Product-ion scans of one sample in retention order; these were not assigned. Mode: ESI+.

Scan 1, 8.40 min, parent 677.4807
675.4269 1
677.4816 100

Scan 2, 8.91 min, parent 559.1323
73.0460 1
207.0307 1
223.0665 3
225.0578 3
227.0485 2
268.9991 1
283.0491 1
287.0126 1
299.0580 2
300.0639 2
301.0577 3
356.0784 1
357.0667 4
358.0662 1
359.0739 1
557.4111 1
559.1306 100

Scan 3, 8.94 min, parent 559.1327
73.0481 2
80.9481 2
184.8898 2
223.0638 2
224.0638 1
225.0528 4
227.0397 2
277.1866 1
287.0129 2
299.0595 2
300.0619 2
356.0733 2
357.0717 2
358.0687 4
559.1310 100

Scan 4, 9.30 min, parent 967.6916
967.6901 100

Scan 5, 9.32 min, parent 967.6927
242.8460 5
967.6893 100

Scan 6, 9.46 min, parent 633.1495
147.0684 5
223.0593 9
357.0748 6
359.0311 6
633.1490 100

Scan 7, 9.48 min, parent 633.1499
73.0467 1
74.0491 1
82.9456 1
184.8905 1
221.1167 1
223.0630 7
224.0632 2
225.0603 2
226.0438 1
227.0421 1
267.0002 1
268.9931 1
281.0501 2
283.0484 2
285.0101 3
286.0080 2
287.0048 2
297.0775 1
299.0643 3
300.0605 2
301.0626 3
302.0595 1
355.0708 6
356.0695 5
357.0665 9
358.0730 2
359.0299 1
359.0638 1
360.0265 2
361.0246 3
362.0305 2
371.1011 1
372.1001 3
373.0972 4
431.0830 2
633.1507 100

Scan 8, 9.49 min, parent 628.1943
73.0469 5
91.0571 4
149.0451 6
167.0539 4
207.0316 9
223.0637 44
224.0637 13
225.0426 23
267.0004 11
268.9751 4
281.0518 11
285.0099 27
286.0109 10
297.0836 8
298.0869 4
299.0620 41
300.0627 8
301.0591 7
341.0245 3
342.0221 4
355.0699 100
356.0701 32
357.0685 12
358.0673 4
359.0269 23
360.0296 6
361.0264 3
371.1007 19
372.1024 4
373.0910 5
429.0909 8
430.0865 4
445.1195 3

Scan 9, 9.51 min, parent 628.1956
73.0473 11
91.0576 3
149.0458 9
167.0554 10
168.0536 4
207.0329 7
223.0638 55
224.0638 14
225.0440 29
226.0492 3
227.0459 4
266.9999 15
268.9887 4
281.0534 12
285.0097 27
286.0134 10
287.0075 4
297.0801 8
299.0613 36
300.0628 10
301.0613 9
303.0247 6
341.0154 10
355.0702 100
356.0706 26
357.0688 19
358.0646 4
359.0275 21
360.0327 9
361.0298 5
371.1010 19
372.0951 6
373.0958 8
429.0877 9
430.0901 8
625.0366 7

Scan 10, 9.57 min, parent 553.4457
81.0706 5
95.0835 5
97.0657 5
105.0723 5
111.0453 10
135.1227 5
149.1337 6
184.8871 5
285.0137 6
302.8261 5
343.2646 8
391.3591 10
535.4325 12
550.6300 100
551.6306 68

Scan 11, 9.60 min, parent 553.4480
151.1479 8
184.8875 7
223.0671 13
343.2668 6
355.0647 5
466.1464 6
550.5472 6
550.6284 100
551.6333 61

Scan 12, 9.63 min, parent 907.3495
284.8099 2
515.1985 2
907.3510 100

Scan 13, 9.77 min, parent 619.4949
269.9359 4
289.9431 5
290.9288 5
331.9542 10
339.2499 6
351.9612 9
353.9573 4
393.9701 17
413.9758 11
415.9733 12
455.9886 19
457.9829 6
475.9934 20
477.9904 37
478.9881 3
540.0067 100
541.0095 10
558.0177 26
559.0259 3
617.4800 3
619.4919 9

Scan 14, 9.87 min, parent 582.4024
123.0414 3
184.8896 5
579.6779 3
582.4034 100

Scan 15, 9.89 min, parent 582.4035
173.1545 2
284.8218 2
558.0273 3
582.4014 100

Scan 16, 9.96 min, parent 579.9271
123.0402 100

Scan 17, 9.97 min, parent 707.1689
73.0498 1
167.0533 1
223.0662 5
224.0655 2
225.0565 1
281.0482 1
283.0497 1
284.9821 1
285.0109 2
286.0081 1
287.0099 4
297.0833 1
299.0625 3
300.0641 2
301.0565 3
341.0185 1
343.0153 2
355.0682 4
356.0719 6
357.0662 9
358.0699 2
359.0270 2
359.0662 1
360.0360 1
361.0267 4
362.0326 1
371.0993 2
372.1044 2
373.1036 2
374.0927 1
429.0873 3
430.0880 2
431.0862 2
704.5292 1
705.4584 1
707.1677 100

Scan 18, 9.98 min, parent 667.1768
73.0459 9
147.0628 7
148.0667 5
149.0445 20
167.0559 22
169.0515 6
184.8894 6
207.0307 9
221.0875 12
225.0433 19
226.0452 7
227.0440 6
239.0959 20
240.0969 7
266.9956 12
281.0515 16
284.8118 10
285.0091 17
285.8108 6
286.0091 12
287.0040 7
295.1026 7
299.0640 17
300.0665 5
341.0177 46
343.0136 10
355.0689 25
359.0286 100
360.0314 29
361.0250 29
400.9827 6
418.9943 11
429.0888 30
430.0879 9
431.1024 5
622.0298 14

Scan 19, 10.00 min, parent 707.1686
73.0485 2
149.0426 1
167.0544 1
223.0619 4
224.0621 1
225.0586 3
281.0531 1
282.0508 1
283.0486 1
284.8152 1
285.0095 2
286.0101 2
287.0056 2
299.0653 4
300.0630 2
301.0598 3
339.0419 1
341.0099 1
343.0146 1
355.0708 6
356.0720 4
357.0699 8
358.0659 2
359.0277 3
359.0662 1
360.0297 3
361.0293 4
371.1052 2
373.0995 3
374.0969 1
375.0879 1
429.0835 1
430.0902 2
431.0882 2
432.0906 2
707.1686 100

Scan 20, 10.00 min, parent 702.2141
73.0471 5
91.0582 6
149.0433 10
167.0564 8
223.0636 48
224.0639 9
225.0433 17
226.0428 4
239.0918 3
266.9983 11
281.0513 13
285.0100 25
286.0133 10
287.0074 6
297.0825 6
298.0862 6
299.0609 43
300.0633 10
301.0553 9
341.0162 10
342.0210 6
355.0696 100
356.0706 31
357.0682 16
359.0299 39
360.0286 11
361.0230 8
371.1004 24
372.1039 11
373.0934 5
429.0887 18
430.0882 15
431.0865 6
445.1184 6
446.1208 3

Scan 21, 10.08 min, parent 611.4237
173.1532 2
284.8133 3
285.0069 3
355.0681 4
611.4238 100

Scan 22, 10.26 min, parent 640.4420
80.9460 4
284.8164 5
286.8166 2
301.0617 2
640.4429 100

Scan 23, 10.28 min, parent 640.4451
123.0427 3
239.0932 2
284.8157 4
640.4458 100

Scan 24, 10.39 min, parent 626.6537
190.0131 3
190.9018 9
274.9348 3
289.9480 5
331.9550 4
355.0673 6
393.9651 6
394.9749 3
413.9671 3
415.9816 4
416.9668 4
476.9983 4
477.9921 4
478.9765 3
480.0044 5
540.0000 5
541.0066 18
542.0101 13
559.0251 10
560.0160 5
622.0244 5
623.0306 100
624.0353 96
625.0293 9

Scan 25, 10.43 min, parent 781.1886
73.0473 2
149.0470 1
167.0535 2
223.0623 7
224.0658 3
225.0551 3
226.0454 1
267.0036 1
281.0514 1
282.0546 2
285.0099 2
286.0104 4
297.0835 2
299.0622 5
300.0624 5
301.0605 5
341.0209 2
342.0204 2
343.0137 2
355.0701 11
356.0710 10
357.0686 13
358.0702 3
359.0267 7
360.0276 4
361.0267 4
362.0232 1
371.1055 3
372.1009 3
373.1008 4
374.0931 2
429.0840 1
430.0885 2
431.0835 3
432.0889 2
781.1888 100

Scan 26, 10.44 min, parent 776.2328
73.0475 5
149.0448 9
167.0582 5
223.0638 30
224.0646 5
225.0449 8
239.0968 4
266.9970 8
281.0531 13
285.0097 21
287.0052 4
297.0835 6
299.0621 41
300.0630 12
301.0564 5
341.0172 12
342.0206 4
343.0109 4
355.0707 100
356.0717 32
357.0665 18
358.0695 5
359.0290 32
360.0285 10
361.0271 8
371.1016 30
372.1008 12
373.0918 7
415.0384 4
429.0893 23
430.0901 10
431.0872 8
445.1208 10

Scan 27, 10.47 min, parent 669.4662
123.0405 2
237.1096 2
284.8161 8
622.0295 2
669.4648 100

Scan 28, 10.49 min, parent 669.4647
80.9488 2
107.9662 1
115.1128 2
284.8108 4
622.0337 4
669.4639 100

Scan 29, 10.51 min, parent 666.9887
179.1078 28
284.8116 100
285.8117 30
359.0321 35
622.0247 78

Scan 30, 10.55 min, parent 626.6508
190.9012 11
223.0673 3
269.9376 7
288.9306 3
290.9248 4
331.9542 3
352.9452 3
355.0693 7
394.9768 5
413.9828 4
435.9744 3
455.9899 6
456.9949 4
476.9982 7
477.9898 6
478.9882 15
540.0088 3
541.0084 20
542.0046 4
543.0032 5
559.0154 5
622.0327 8
623.0298 98
624.0317 100
625.0355 12

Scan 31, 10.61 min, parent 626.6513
80.9477 4
190.9042 7
223.0650 5
285.0080 3
331.9496 6
355.0685 5
356.0787 3
391.9768 3
393.9749 6
395.9710 5
415.9841 4
457.0009 3
457.9969 4
477.0011 3
477.9957 8
541.0143 21
542.0043 6
559.0207 6
622.0272 10
623.0311 100
624.0334 98
625.0377 10

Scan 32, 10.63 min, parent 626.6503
124.0867 7
190.8985 4
208.9155 4
225.0423 4
269.9399 4
287.9461 4
331.9561 5
332.9684 3
355.0685 7
371.0945 3
395.9686 4
413.9731 3
415.9706 5
456.9950 4
458.9898 3
476.9937 4
477.9876 5
478.9963 6
480.0008 3
541.0062 16
542.0136 9
559.0190 6
560.0196 4
561.0300 3
622.0249 7
623.0339 100
624.0321 99
625.0410 13

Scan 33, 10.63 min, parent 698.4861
181.0825 4
190.9044 9
355.0668 8
698.4882 100

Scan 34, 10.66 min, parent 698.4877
185.1367 3
190.9048 5
191.9021 3
197.0806 4
205.0825 2
285.0145 3
355.0769 4
359.0284 3
695.5759 2
698.4857 100

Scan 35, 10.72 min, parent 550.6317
184.8880 4
281.0520 5
281.2842 4
494.0027 5
550.6295 100

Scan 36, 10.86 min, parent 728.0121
115.1100 6
190.9013 6
225.1116 5
685.4375 8
726.5007 5
728.0124 100

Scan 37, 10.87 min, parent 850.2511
73.0480 4
149.0447 5
167.0565 4
223.0638 25
225.0443 8
239.0954 3
266.9978 5
281.0513 12
282.0512 3
285.0095 18
286.0107 3
297.0827 9
299.0625 33
300.0636 7
301.0606 5
341.0187 12
342.0192 5
355.0703 100
356.0711 34
357.0692 17
359.0288 32
360.0294 9
361.0245 6
371.1013 39
372.1018 12
373.0940 9
415.0364 6
429.0885 23
430.0883 9
431.0873 7
445.1201 10
446.1206 3

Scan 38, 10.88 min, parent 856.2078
167.0551 6
223.0642 14
224.0659 8
225.0569 6
266.9980 5
283.0485 9
285.0110 17
286.0107 7
287.0073 6
299.0657 12
300.0640 12
301.0612 12
302.0617 6
341.0195 5
342.0288 5
343.0173 5
355.0710 38
356.0696 37
357.0671 48
358.0668 24
359.0307 16
359.0627 9
360.0283 16
361.0279 15
362.0268 5
371.1017 11
372.1030 15
373.0973 14
374.0962 9
429.0882 4
430.0881 9
431.0883 13
432.0875 5
447.1201 6
448.1219 6
856.2065 100

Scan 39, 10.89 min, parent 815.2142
73.0486 6
123.0422 4
149.0444 27
167.0556 18
207.0372 4
221.0836 22
225.0462 17
239.0958 41
240.0983 10
241.0934 4
267.0038 7
281.0521 17
282.0535 5
285.0105 31
286.0140 6
287.0063 6
299.0616 61
300.0626 19
301.0605 6
341.0166 13
342.0205 6
343.0143 4
344.9771 7
355.0688 100
356.0689 27
357.0721 18
358.0680 4
359.0287 27
360.0265 6
361.0287 10
415.0401 27
416.0341 7
417.0308 5
418.9979 7
429.0879 8
430.0886 5

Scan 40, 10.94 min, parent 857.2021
190.9058 6
223.0676 8
255.1203 4
300.0633 8
301.0576 7
343.0089 5
353.1672 5
355.0699 8
356.0732 9
357.0655 16
358.0674 10
359.0670 7
360.0266 4
361.0221 7
371.0998 4
372.1035 8
373.0983 8
433.0793 4
855.2054 100
857.2061 54

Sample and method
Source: Homo sapiens
Acquired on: maXis
Mdd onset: After HIV
Clinical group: HIV+, Lifetime MDD
Material: blood plasma
Study: HNRC Plasma Samples - HIV+ and Control Patients - U19
MassIVE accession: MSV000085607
